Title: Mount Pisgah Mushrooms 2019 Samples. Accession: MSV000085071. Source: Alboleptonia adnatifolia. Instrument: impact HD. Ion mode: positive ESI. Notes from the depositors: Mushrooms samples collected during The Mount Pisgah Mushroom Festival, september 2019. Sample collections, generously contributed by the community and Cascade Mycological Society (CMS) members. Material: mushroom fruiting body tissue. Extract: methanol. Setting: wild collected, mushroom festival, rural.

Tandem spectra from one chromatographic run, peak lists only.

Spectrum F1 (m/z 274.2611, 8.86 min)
274.2598 100
256.2484 16
230.1197 10
106.0594 9
254.2347 8
102.0626 7
117.0411 6
218.0973 6
230.2322 6
272.2296 6
233.1154 5
93.0390 4
105.0432 4
160.0966 4
212.2187 4
272.1397 3
91.0216 3
88.0491 3
148.0630 3
133.0750 3
178.0524 3

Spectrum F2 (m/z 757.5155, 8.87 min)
599.5027 100
600.5068 49
263.2223 16
337.2614 13
601.5101 9
184.0530 7
154.9877 7
95.0560 5
641.5110 5
477.1790 4

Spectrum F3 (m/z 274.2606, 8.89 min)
274.2596 100
256.2477 28
106.0581 10
88.0450 8
93.0395 6
105.0420 5
254.2284 5
230.2320 5
230.1247 4
71.0532 4
102.0629 4
149.1069 3
167.1217 3
70.0319 3
191.0658 3
158.1311 3
85.0342 3
235.1154 3

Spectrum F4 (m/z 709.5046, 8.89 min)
641.5121 100
642.5144 49
607.3877 24
551.3256 24
599.5034 22
495.2649 19
663.4514 17
643.5130 12
706.6403 7
608.4025 7
664.4518 6
496.2665 6
707.4822 6
552.3284 5
337.2665 5
439.1965 5

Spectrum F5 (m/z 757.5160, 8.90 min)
599.5032 100
600.5086 39
263.2242 14
337.2646 10
601.5131 7
477.1720 6
154.9858 6
245.2117 6
95.0556 5
123.0912 5

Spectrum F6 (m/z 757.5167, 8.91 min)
599.5033 100
600.5073 47
263.2236 15
601.5065 11
337.2648 10
477.1728 9
319.2517 5
163.1264 4

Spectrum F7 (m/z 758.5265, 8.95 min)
599.5030 100
600.5073 39
263.2235 16
337.2634 11
477.1738 11
601.5034 10
109.0732 6
184.0545 5
154.9869 5
123.0914 5
81.0378 4
245.2081 4

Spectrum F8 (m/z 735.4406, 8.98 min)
461.1994 100
735.4388 39
575.5006 18
136.9147 17
576.5073 14
124.9110 11
600.5103 10
732.5890 9
733.4330 9
163.9857 9
733.5237 9
733.6013 9
123.0136 8
597.4854 8
142.9236 8
104.0769 7
733.3846 7
603.5078 7
615.5146 7
319.2101 6
732.4596 6
607.3870 6

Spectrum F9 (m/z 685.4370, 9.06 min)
685.4381 100
282.2662 30
666.6380 24
547.4707 13
300.2771 11
667.6407 9
264.2583 8
283.2677 7
648.6331 5
683.6341 5
252.2540 4
384.3799 4
104.0794 4
265.2558 3
284.2750 3
683.5897 3
385.3796 3
682.2737 3
337.2620 3
310.2997 3
548.4763 3
683.3528 2

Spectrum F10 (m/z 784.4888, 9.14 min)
184.0529 100
784.4894 79
782.5714 8
599.5019 7
504.2424 7
439.2167 7
167.9579 6
325.2014 5
185.0566 4

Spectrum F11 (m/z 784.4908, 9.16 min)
184.0532 100
784.4891 80
504.2415 9
439.2172 8
185.0566 7
599.5032 6
782.5720 6
325.2007 5
167.9578 5
207.9785 5

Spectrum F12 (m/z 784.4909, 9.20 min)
184.0530 100
784.4901 67
207.9794 8
782.5714 6
439.2182 6
504.2448 6
325.2008 6
185.0559 6
599.5024 5
597.4844 5
167.9578 4

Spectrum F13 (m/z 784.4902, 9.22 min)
184.0531 100
784.4898 65
207.9801 10
782.5723 7
504.2434 6
597.4896 6
167.9578 5
439.2181 5
185.0565 5
325.2019 5

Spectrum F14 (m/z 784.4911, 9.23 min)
184.0529 100
784.4895 76
207.9798 11
504.2433 9
439.2171 8
325.2009 6
167.9584 6
185.0567 6
597.4866 5
782.5709 5
185.9705 4

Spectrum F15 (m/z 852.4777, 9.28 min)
784.4909 100
785.4946 48
786.4934 15
283.0070 5
504.2432 4

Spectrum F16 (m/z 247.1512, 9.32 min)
124.0608 100
148.0634 40
107.0330 14
165.0915 10
125.0657 8
83.0284 5
189.0939 4

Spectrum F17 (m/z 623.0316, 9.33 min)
623.0314 100
540.0040 76
477.9843 33
558.0147 27
475.9903 14
393.9652 13
455.9807 12
415.9664 11
413.9682 11
331.9439 7
541.0087 6
351.9503 5
184.0539 4
291.9263 4
373.9586 4
478.9878 3

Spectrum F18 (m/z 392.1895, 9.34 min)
183.0617 100
168.0373 68
392.1889 65
182.0535 20
169.0445 17
306.0717 13
109.0481 12
184.0650 12
167.0295 9
384.6756 6
305.0623 6
248.0958 6
110.0525 5
307.0755 5
274.0973 5
291.0492 5
320.0905 5
292.0523 5
290.0379 5
185.0605 4
246.9966 4

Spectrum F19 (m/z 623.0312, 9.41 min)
623.0315 100
540.0023 79
477.9837 26
558.0123 24
475.9897 17
393.9631 15
455.9818 13
415.9659 9
413.9710 8
541.0043 7
351.9504 7
331.9424 7
289.9317 5
559.0196 4
329.9499 3

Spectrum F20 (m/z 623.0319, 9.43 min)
623.0321 100
540.0048 73
477.9850 29
558.0159 23
393.9634 15
475.9904 14
455.9800 11
413.9684 8
415.9655 7
541.0035 7
331.9437 6
289.9297 5
373.9574 4
351.9511 4
269.9230 4

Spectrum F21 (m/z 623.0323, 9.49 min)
623.0310 100
540.0043 77
477.9859 29
558.0146 25
475.9917 18
393.9632 15
455.9828 14
413.9726 12
415.9668 12
541.0073 8
331.9456 8
351.9518 6
289.9315 5
353.9459 4

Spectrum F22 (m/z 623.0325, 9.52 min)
623.0325 100
540.0046 75
477.9849 28
558.0147 25
393.9628 18
475.9900 17
455.9822 14
415.9644 12
413.9723 10
541.0042 9
331.9431 8
289.9301 5
351.9521 5
457.9767 4
269.9249 4
353.9454 4

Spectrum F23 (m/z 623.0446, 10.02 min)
623.0442 100
540.0143 87
477.9947 33
558.0269 32
475.9992 18
455.9902 15
393.9732 15
415.9749 11
413.9772 10
331.9503 10
541.0191 7
351.9579 6
289.9363 5
353.9518 5
457.9871 5
478.9897 4
